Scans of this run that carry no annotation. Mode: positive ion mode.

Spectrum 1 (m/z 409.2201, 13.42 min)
large [over 33%]	407.2050, 409.2152
medium [8 to 33%]	109.0643, 123.0428, 123.0789, 141.0947, 219.1199, 223.0937, 225.0717, 228.2609, 236.1253, 237.1129, 243.0607, 277.1409, 326.0390, 349.1638, 351.1393, 351.1783, 389.4087, 407.1590, 407.2480, 407.3212

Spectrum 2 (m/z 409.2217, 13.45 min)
large [over 33%]	223.0943, 237.1086, 407.1726, 407.2076, 409.2172
medium [8 to 33%]	109.0685, 113.0607, 123.0415, 148.0031, 165.0553, 165.0853, 179.0641, 179.1051, 181.0868, 195.0990, 197.0807, 204.1125, 253.1382, 299.1690, 345.2455, 349.2301, 369.1411

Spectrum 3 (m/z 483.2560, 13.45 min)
large [over 33%]	181.0877, 193.0855, 481.2433, 483.2566
medium [8 to 33%]	103.0132, 123.0444, 195.0971, 209.0760, 221.1150, 223.0943, 237.1126, 239.0885, 252.0725, 259.1073, 270.0824, 272.0545, 277.2182, 283.1247, 311.1507, 353.1906, 363.2198, 480.2343

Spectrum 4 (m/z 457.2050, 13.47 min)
large [over 33%]	123.0409, 455.2239, 457.1995
medium [8 to 33%]	107.0890, 132.1067, 137.0553, 137.1357, 161.0982, 164.0835, 184.1412, 193.0848, 197.0779, 211.0915, 225.1126, 229.0842, 230.0871, 255.1168, 267.1087, 385.1831, 423.2080, 455.1902, 455.3106

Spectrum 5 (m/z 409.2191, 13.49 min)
large [over 33%]	209.0746, 407.2038, 407.2471, 409.2235
medium [8 to 33%]	121.0339, 121.0992, 137.0517, 151.0720, 166.0706, 166.0797, 193.0812, 205.0828, 207.1355, 223.0947, 237.1018, 243.0675, 245.1449, 272.1457, 277.1768, 295.1552, 353.2477, 407.1669

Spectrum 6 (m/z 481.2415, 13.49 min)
large [over 33%]	251.0699, 481.2456
medium [8 to 33%]	121.0606, 123.0370, 129.0853, 147.1187, 181.0833, 211.0974, 221.1210, 237.1094, 250.1251, 252.0638, 271.1199, 277.1469, 295.1553, 311.1450, 346.2465, 351.1815, 388.4093, 423.2844, 479.2113, 479.3379

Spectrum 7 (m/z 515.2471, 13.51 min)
large [over 33%]	123.0419, 137.0589, 237.1095, 259.0972, 512.2757, 513.2207, 513.2648, 515.2501
medium [8 to 33%]	81.0329, 101.0567, 117.0629, 121.1058, 197.0786, 205.1295, 214.0656, 255.1202, 273.0640, 293.1756, 326.1725, 346.0488, 512.4932, 513.3143

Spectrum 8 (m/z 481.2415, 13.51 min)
large [over 33%]	137.0564, 251.0682, 479.2021, 481.2396
medium [8 to 33%]	138.0612, 147.1215, 177.0912, 191.0712, 193.0829, 205.0849, 237.1137, 249.1109, 251.1273, 252.0697, 262.1819, 269.0727, 307.1924, 321.1333, 349.1975, 407.2038, 479.2511, 479.3491

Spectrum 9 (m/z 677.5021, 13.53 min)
large [over 33%]	150.0764, 151.0625, 349.1459, 675.5781
medium [8 to 33%]	80.9468, 86.1147, 123.0426, 152.0587, 181.0927, 221.2006, 251.0868, 351.1714, 370.2336, 395.2597, 409.1986, 548.4387, 601.5445, 615.5704, 616.5260, 616.6019, 674.5085, 675.4384

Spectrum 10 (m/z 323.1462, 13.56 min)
large [over 33%]	281.0796, 323.1451
medium [8 to 33%]	123.0428, 129.0698, 239.0724, 241.0497, 253.0821, 282.0798, 297.1109, 321.1456
small [up to 8%]	211.0733, 225.1101, 226.0738, 227.0660, 243.0693, 255.0636, 259.0958, 265.1096, 271.0938, 275.1272, 277.1317, 281.0433

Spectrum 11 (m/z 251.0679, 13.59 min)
large [over 33%]	251.0695
medium [8 to 33%]	80.9485, 193.0848, 193.1976, 194.0840
small [up to 8%]	84.9905, 111.0793, 137.1325, 148.9595, 174.9966, 181.0442, 182.9771, 194.1949, 195.0928, 197.0751, 206.1105, 209.9718, 221.9203

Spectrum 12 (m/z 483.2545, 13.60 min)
large [over 33%]	123.0420, 481.2473, 483.2603
medium [8 to 33%]	117.0804, 137.0575, 163.1535, 167.1042, 189.0488, 190.0647, 223.0915, 232.9932, 251.0669, 259.0960, 277.1778, 293.1356, 297.1349, 311.1442, 325.1732, 351.1341, 351.1740, 426.9669, 481.1803

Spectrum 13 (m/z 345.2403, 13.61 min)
large [over 33%]	81.0301, 125.0576, 243.1718, 345.2417
medium [8 to 33%]	81.0685, 101.0584, 104.0060, 159.1100, 161.1335, 163.1464, 189.1985, 192.9685, 197.0788, 198.0734, 255.1203, 261.1862, 262.1882, 271.1206, 307.0187, 328.0457, 343.1787, 343.2240

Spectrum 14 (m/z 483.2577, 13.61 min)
large [over 33%]	123.0424, 353.1891, 481.2461
medium [8 to 33%]	166.0527, 171.0576, 181.0833, 189.0563, 202.0618, 229.0868, 236.0330, 244.0728, 245.1167, 252.0740, 253.1078, 259.0932, 264.1573, 277.1469, 337.1567, 370.1036, 382.1390, 425.1246, 481.3614

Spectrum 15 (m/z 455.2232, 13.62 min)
large [over 33%]	123.0441, 229.0901, 267.1252, 453.2094, 455.2260
medium [8 to 33%]	175.0363, 175.1191, 183.0632, 187.1128, 203.1117, 209.0774, 223.0939, 225.1043, 253.1045, 254.0980, 277.1519, 323.1520, 345.2861, 383.1597, 387.1600, 453.1735, 453.2480

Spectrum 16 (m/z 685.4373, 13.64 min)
large [over 33%]	559.4732, 683.5335, 685.4411
medium [8 to 33%]	119.0867, 123.0413, 165.0536, 195.0956, 211.0852, 221.0754, 237.1065, 279.1519, 323.1460, 341.1528, 344.1789, 393.1941, 429.1706, 463.9474, 561.4823, 682.4514, 682.5643, 682.6261, 683.3574

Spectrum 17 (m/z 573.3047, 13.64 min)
large [over 33%]	123.0405, 243.1714, 345.2416, 349.1436, 571.2734, 573.3029
medium [8 to 33%]	105.0715, 181.0813, 197.0797, 235.0936, 237.1110, 251.1258, 281.1494, 291.9551, 293.1393, 312.1656, 346.2410, 349.1978, 369.2008, 376.2021, 457.3292, 571.3250

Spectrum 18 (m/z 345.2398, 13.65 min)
large [over 33%]	81.0306, 125.0592, 243.1728
medium [8 to 33%]	82.0342, 90.9750, 119.0909, 137.0587, 143.0681, 188.0743, 191.0245, 192.0688, 203.1772, 211.0984, 213.0594, 245.1152, 257.1522, 261.1764, 279.1961, 285.1321, 343.1416, 343.1743, 343.2215

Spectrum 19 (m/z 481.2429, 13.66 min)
large [over 33%]	123.0415, 177.0880, 251.0712, 295.1530, 479.2504, 481.2407
medium [8 to 33%]	105.0848, 137.0972, 153.0543, 179.1005, 180.1094, 181.0839, 194.0905, 223.0587, 223.0887, 237.1091, 238.1059, 243.0968, 275.1699, 338.1667, 377.1653, 479.2194

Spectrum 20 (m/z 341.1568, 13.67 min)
large [over 33%]	211.0991, 341.1564
medium [8 to 33%]	80.9484, 93.0698, 111.1099, 123.0430, 149.1308, 161.0483, 163.0674, 193.0819, 198.0818, 209.0786, 223.0948, 255.1152, 279.1921, 295.1630, 310.0666, 311.0775, 339.1482, 339.1830, 339.2217, 339.3449

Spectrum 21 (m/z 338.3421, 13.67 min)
large [over 33%]	80.9452, 82.9430, 97.0992, 109.0947, 123.0394, 125.0194, 125.0970, 137.0555, 150.1343, 151.1448, 161.0831, 165.0233, 182.0922, 197.0992, 209.0754, 233.1457, 240.0938, 268.2607, 281.1423, 321.3162, 325.0873, 336.2120

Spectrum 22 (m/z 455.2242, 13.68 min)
large [over 33%]	123.0417, 137.0565, 267.1165, 453.1957, 453.2455, 455.2244
medium [8 to 33%]	121.1056, 124.0490, 133.0849, 183.0690, 193.0888, 195.1007, 197.0429, 197.0818, 221.0807, 221.1205, 227.0577, 229.0883, 229.8055, 251.0901, 277.1174, 325.1603

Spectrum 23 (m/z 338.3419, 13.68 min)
large [over 33%]	177.1649, 338.3391
medium [8 to 33%]	111.1162, 112.1199, 123.0405, 137.0513, 142.1156, 156.1404, 181.0850, 212.2007, 223.0669, 227.0890, 237.1158, 255.1243, 276.1622, 279.1557, 299.8594, 320.2054, 321.1806, 322.3222, 336.1781, 336.2215

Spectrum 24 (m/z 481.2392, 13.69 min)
large [over 33%]	251.0683, 479.2588
medium [8 to 33%]	97.0620, 109.9108, 123.0405, 123.1189, 177.0901, 179.0700, 209.0806, 223.0987, 244.0693, 252.0700, 269.0801, 277.1352, 327.1683, 363.1794, 365.1559, 405.1773, 446.2858, 478.2545, 479.2253, 479.2975

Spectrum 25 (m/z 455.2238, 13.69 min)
large [over 33%]	109.1016, 123.0392, 137.0576, 228.0994, 229.0891, 237.1136, 243.0748, 251.1265, 267.1180, 317.8066, 369.1907, 453.2069, 453.2496, 453.3344
medium [8 to 33%]	122.0677, 141.1285, 158.9657, 195.0982, 209.0741, 323.1443, 351.1898, 381.8096

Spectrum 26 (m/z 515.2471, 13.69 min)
large [over 33%]	197.0735, 515.2509
medium [8 to 33%]	81.0697, 120.9747, 123.0426, 137.0281, 171.0452, 195.8205, 201.0205, 205.0916, 209.0777, 219.0294, 229.0512, 243.0679, 256.1223, 291.1266, 295.1475, 324.1747, 369.1948, 407.1644, 513.2436, 513.3184

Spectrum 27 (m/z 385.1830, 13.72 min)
large [over 33%]	137.0545, 197.0840, 255.1156, 383.1660, 383.2042, 385.1879
medium [8 to 33%]	123.0415, 177.0907, 179.0670, 183.0641, 195.0994, 198.0868, 210.0825, 223.0987, 237.1067, 243.1740, 273.1345, 295.1552, 311.1483, 323.1639, 345.2459, 383.3251

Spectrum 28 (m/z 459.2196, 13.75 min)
large [over 33%]	137.0568, 457.2422, 459.2199
medium [8 to 33%]	138.0432, 138.0646, 177.0914, 181.0824, 183.0621, 195.0976, 211.0961, 229.0913, 249.1152, 251.0896, 251.1288, 267.1016, 277.1423, 279.1277, 355.0813, 422.3303, 445.2245, 457.1861, 457.3282

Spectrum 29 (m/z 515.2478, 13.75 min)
large [over 33%]	197.0783, 237.1113, 256.2618, 259.0973, 271.1136, 513.2745, 515.2493
medium [8 to 33%]	107.0926, 123.0414, 137.0573, 155.0628, 155.1138, 213.0752, 253.1063, 283.2674, 345.1528, 365.1415, 512.2126, 512.2669, 512.3196, 513.4181, 513.5024

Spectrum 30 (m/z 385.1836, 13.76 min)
large [over 33%]	123.0416, 383.1665, 383.2049, 385.1844
medium [8 to 33%]	125.0562, 137.0575, 138.0620, 155.0668, 183.0584, 194.0800, 216.9189, 226.0835, 237.1037, 243.1765, 253.1093, 255.1200, 295.1412, 311.1491, 313.1305, 323.1794, 345.2398, 383.1308

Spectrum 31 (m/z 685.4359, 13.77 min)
large [over 33%]	685.4337
medium [8 to 33%]	123.0416, 139.0577, 178.0972, 237.1031, 395.1788, 438.1786, 481.2117, 561.4880, 682.4785, 683.3420, 683.4496
small [up to 8%]	144.1176, 225.0472, 296.1538, 329.1656, 367.8242, 381.1823, 472.2307, 495.3149, 560.4683, 669.4910

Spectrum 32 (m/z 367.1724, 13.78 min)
large [over 33%]	193.0837, 237.1094, 365.1527, 365.1992, 367.1745
medium [8 to 33%]	80.9491, 113.0584, 123.0407, 137.0562, 179.0724, 181.0813, 195.1037, 203.0724, 209.0782, 222.0694, 235.0932, 249.1409, 251.1202, 253.1009, 267.1218, 309.1320, 309.1699

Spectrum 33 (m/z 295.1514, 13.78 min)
large [over 33%]	195.0989, 295.1545
medium [8 to 33%]	90.9765, 123.0384, 140.9763, 153.0497, 179.0694, 181.0728, 183.0905, 196.1091, 207.0954, 214.0592, 229.9541, 237.1077, 237.1336, 255.0655, 277.1487
small [up to 8%]	80.0258, 123.0768, 213.0549, 238.1185, 293.1798

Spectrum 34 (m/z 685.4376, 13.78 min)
large [over 33%]	685.4351
medium [8 to 33%]	113.0581, 123.0367, 137.0572, 139.0761, 235.1303, 259.0960, 285.1481, 311.1501, 311.1988, 312.9677, 341.1795, 352.3141, 355.1704, 368.1824, 455.1852, 459.7894, 476.3266, 638.2953, 682.4095, 682.5734, 683.5891

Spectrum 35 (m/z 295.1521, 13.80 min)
large [over 33%]	123.0421, 179.0694, 237.1096, 293.1359, 295.1537
medium [8 to 33%]	101.0538, 115.9632, 123.0769, 158.9610, 160.0394, 166.0897, 195.1034, 213.0550, 221.1174, 226.1000, 229.8992, 235.0912, 235.1394, 235.1649, 237.1534, 277.1051, 293.1696

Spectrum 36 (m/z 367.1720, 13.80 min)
large [over 33%]	137.0637, 181.0859, 197.0712, 235.1312, 237.1061, 295.1501, 365.1198, 365.1986, 367.1681
medium [8 to 33%]	119.0898, 123.0404, 125.0208, 183.0622, 207.0624, 209.0741, 251.1227, 267.1183, 281.1326, 305.1683, 309.1165, 309.1703, 336.1649

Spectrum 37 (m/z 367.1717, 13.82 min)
large [over 33%]	123.0410, 137.0561, 237.1095, 367.1757
medium [8 to 33%]	80.9483, 147.1173, 177.0882, 179.0671, 181.0836, 183.0650, 193.0840, 197.0759, 223.0914, 233.1007, 235.0991, 249.1136, 250.1122, 263.1211, 291.2002, 307.1176, 309.1656, 365.1622

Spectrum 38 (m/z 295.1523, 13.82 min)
large [over 33%]	295.1512
medium [8 to 33%]	179.0692, 195.1103, 235.0909, 237.1052, 252.0719, 293.1401
small [up to 8%]	109.0716, 138.0646, 158.9657, 160.0285, 163.0783, 175.0644, 183.0723, 205.0051, 206.0863, 213.0571, 230.0983, 235.1284, 238.0929, 249.1833, 252.8619

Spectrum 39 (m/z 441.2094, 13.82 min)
large [over 33%]	123.0427, 439.2215, 441.2090
medium [8 to 33%]	80.9374, 118.0449, 120.0505, 137.0532, 149.1283, 183.0548, 193.0754, 221.1151, 235.1325, 251.1248, 253.1060, 254.9854, 255.1284, 311.1406, 338.1682, 365.1623, 369.1911, 380.7011, 420.2798

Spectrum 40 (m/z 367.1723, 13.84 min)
large [over 33%]	123.0427, 237.1108, 293.1353, 365.1391, 365.1931, 367.1686
medium [8 to 33%]	124.0447, 137.0588, 181.0907, 205.0910, 207.0869, 223.0956, 238.1199, 249.1114, 251.1203, 255.1086, 293.1740, 293.2154, 294.1459, 305.1393, 307.1356, 309.1372

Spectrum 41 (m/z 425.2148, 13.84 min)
large [over 33%]	137.0565, 237.1073, 423.2003, 423.2318, 425.2177
medium [8 to 33%]	124.0496, 135.0438, 139.0691, 148.9669, 163.1170, 165.0933, 179.0607, 209.0807, 211.0837, 212.0786, 251.1273, 295.1494, 323.0241, 367.2026, 368.1473, 404.4880, 423.2955

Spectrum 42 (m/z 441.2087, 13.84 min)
large [over 33%]	123.0402, 137.0558, 439.1963, 439.2266, 441.2057
medium [8 to 33%]	116.0722, 181.0831, 183.0572, 193.0830, 195.1100, 195.9317, 197.0732, 209.0786, 215.1188, 223.1001, 239.0896, 311.1471, 311.1747, 329.1007, 369.2277, 380.2029, 427.2796

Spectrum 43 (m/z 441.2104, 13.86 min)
large [over 33%]	123.0411, 237.1084, 439.2277, 441.2120
medium [8 to 33%]	80.0196, 123.0846, 181.0857, 195.0762, 195.0972, 197.0810, 221.1486, 235.1306, 246.1939, 265.0613, 281.1362, 295.1552, 309.1446, 324.1635, 334.1178, 351.1407, 379.2141, 438.4138

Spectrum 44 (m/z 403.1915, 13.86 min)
large [over 33%]	403.1865
medium [8 to 33%]	91.0524, 93.0317, 100.0814, 116.0676, 156.0748, 156.1396, 179.0670, 181.0827, 191.0183, 211.0848, 214.9828, 237.1163, 239.0943, 249.1049, 334.1136, 335.1163, 335.1460, 336.1230, 361.2356, 401.1819, 401.2693

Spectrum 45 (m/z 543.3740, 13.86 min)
large [over 33%]	540.3967, 541.3929, 543.3763
medium [8 to 33%]	123.0418, 137.0624, 162.9994, 164.9295, 181.0874, 197.0799, 198.0821, 235.1291, 256.2674, 282.3122, 285.1173, 403.2419, 425.2158, 460.2747, 540.3550, 540.5262, 541.2460, 541.3067, 541.5472

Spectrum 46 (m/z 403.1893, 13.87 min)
large [over 33%]	123.0412, 335.1288, 401.1859, 403.1844
medium [8 to 33%]	83.0104, 84.0869, 92.9007, 125.0178, 179.0683, 183.0607, 197.0817, 199.0993, 211.1268, 236.0967, 266.9024, 271.1101, 311.1319, 319.1948, 334.1166, 347.1889, 347.2162, 361.2422

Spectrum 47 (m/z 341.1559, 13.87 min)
large [over 33%]	339.1759, 341.1599
medium [8 to 33%]	109.0262, 196.0709, 197.0050, 209.0792, 211.0910, 281.0956, 299.1304, 310.0700, 328.0877, 339.1417, 339.2094
small [up to 8%]	81.0679, 125.0220, 137.1342, 197.0979, 203.0626, 221.1099, 243.1686, 294.0893, 295.1471

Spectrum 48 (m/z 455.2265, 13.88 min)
large [over 33%]	123.0420, 137.0558, 181.0822, 453.2152, 453.2554, 455.2261
medium [8 to 33%]	90.9756, 125.0179, 135.1142, 179.0674, 193.0876, 203.1023, 216.9223, 217.0845, 223.0899, 225.1138, 229.0918, 237.1140, 307.1485, 325.1555, 330.3069, 368.1441

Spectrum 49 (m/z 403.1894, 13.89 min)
large [over 33%]	334.1104, 335.1177, 401.1819, 403.1855
medium [8 to 33%]	123.0405, 123.1221, 189.1219, 213.1328, 219.0941, 255.1158, 257.9613, 286.0099, 327.1712, 329.1582, 336.1284, 361.1594, 361.2349, 362.2345, 373.0894, 374.1102, 401.1208, 401.2928

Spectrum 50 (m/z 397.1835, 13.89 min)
large [over 33%]	123.0407, 166.0520, 223.0923, 267.1214, 307.1651, 395.1701, 395.1969, 397.1798
medium [8 to 33%]	124.9853, 153.0589, 183.0643, 193.0825, 209.0761, 221.1147, 237.1085, 281.0947, 283.1088, 331.1906, 335.1681, 337.1994, 377.3498, 395.2840

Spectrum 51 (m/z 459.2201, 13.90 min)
large [over 33%]	123.0420, 137.0577, 197.0767, 255.1243, 457.1689, 457.2337, 457.2734, 459.2213
medium [8 to 33%]	97.0678, 107.0108, 124.1123, 125.0262, 164.0905, 191.0743, 194.0878, 269.1267, 283.2369, 295.1552, 327.1079, 329.1563, 456.4271, 457.3395

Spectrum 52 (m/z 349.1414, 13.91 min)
large [over 33%]	349.1426
medium [8 to 33%]	181.0837
small [up to 8%]	81.0246, 99.1210, 125.0186, 139.0789, 163.0746, 175.0392, 193.0806, 213.0541, 233.0783, 246.0859, 260.9406, 289.1358, 291.1114, 291.1912, 292.1243, 293.1305, 311.1394, 346.0907, 347.1574, 347.2312

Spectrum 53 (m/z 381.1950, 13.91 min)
large [over 33%]	257.0809, 313.1466, 314.1454
medium [8 to 33%]	123.0439, 135.0770, 149.0541, 153.0502, 195.0980, 224.0995, 238.1131, 251.1269, 255.1035, 263.1263, 267.1179, 271.0932, 295.1529, 321.1635, 323.1531, 379.1359, 379.1750, 379.2062, 379.2486

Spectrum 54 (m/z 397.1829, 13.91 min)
large [over 33%]	181.0836, 207.0986, 209.0797, 223.0935, 237.1045, 323.1454, 395.1657, 395.2033, 395.2597
medium [8 to 33%]	90.9769, 101.0699, 121.0266, 121.0602, 123.0392, 127.0417, 169.0563, 197.0765, 235.0945, 251.1231, 307.1524, 327.1426, 337.1679

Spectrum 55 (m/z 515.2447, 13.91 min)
large [over 33%]	123.0433, 195.0995, 197.0771, 211.0925, 237.1086, 267.1145, 513.2382, 515.2411
medium [8 to 33%]	161.0881, 203.0249, 209.1212, 255.1093, 323.1534, 336.8013, 345.2431, 376.2869, 389.2973, 410.2213, 425.2137, 444.2909, 489.7979, 512.4963

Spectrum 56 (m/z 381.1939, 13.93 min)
large [over 33%]	313.1424
medium [8 to 33%]	139.0374, 175.0390, 191.0719, 193.0813, 209.0799, 251.1297, 257.0830, 271.0999, 314.1405, 379.1839, 379.2522, 381.1899
small [up to 8%]	123.0392, 137.0561, 179.1017, 223.0948, 233.0313, 293.1668, 295.1510, 309.1233, 325.1447

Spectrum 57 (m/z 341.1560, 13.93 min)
large [over 33%]	339.1727, 341.1560
medium [8 to 33%]	81.0293, 121.0602, 124.0477, 125.1174, 164.0803, 170.9843, 179.0657, 183.0621, 185.0627, 209.0754, 212.0679, 217.1184, 221.0776, 238.1108, 243.1687, 253.1115, 267.1217, 299.1302, 310.1139, 339.1433

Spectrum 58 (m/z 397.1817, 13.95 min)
large [over 33%]	179.0682, 209.0799, 311.1440, 335.1737, 395.1680, 395.2040, 397.1798
medium [8 to 33%]	90.9688, 97.0638, 122.9735, 123.0417, 181.0800, 193.0802, 194.1337, 210.0873, 223.1003, 271.1426, 339.1261, 357.1813, 365.0727, 380.3108, 395.2640

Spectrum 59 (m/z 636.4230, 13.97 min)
large [over 33%]	636.4235
medium [8 to 33%]	121.0276, 121.0979, 122.0640, 178.1014, 209.0766, 253.0144, 285.1342, 291.2256, 295.1531, 297.2712, 379.1959, 391.2081, 393.1870, 397.2249, 540.8279, 633.1476, 633.3384, 634.4017
small [up to 8%]	211.0968, 343.0210, 410.1765

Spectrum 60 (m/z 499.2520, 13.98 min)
large [over 33%]	497.2340, 497.2754, 499.2568
medium [8 to 33%]	123.0425, 137.0577, 138.0692, 197.0838, 223.0909, 237.1153, 239.0848, 255.1220, 262.7687, 267.1190, 278.1510, 293.1341, 293.1649, 295.1531, 369.1904, 496.2768
small [up to 8%]	155.0534, 214.0903, 219.1375

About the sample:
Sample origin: Citrus sinensis
Mass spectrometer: maXis 4G
Preparation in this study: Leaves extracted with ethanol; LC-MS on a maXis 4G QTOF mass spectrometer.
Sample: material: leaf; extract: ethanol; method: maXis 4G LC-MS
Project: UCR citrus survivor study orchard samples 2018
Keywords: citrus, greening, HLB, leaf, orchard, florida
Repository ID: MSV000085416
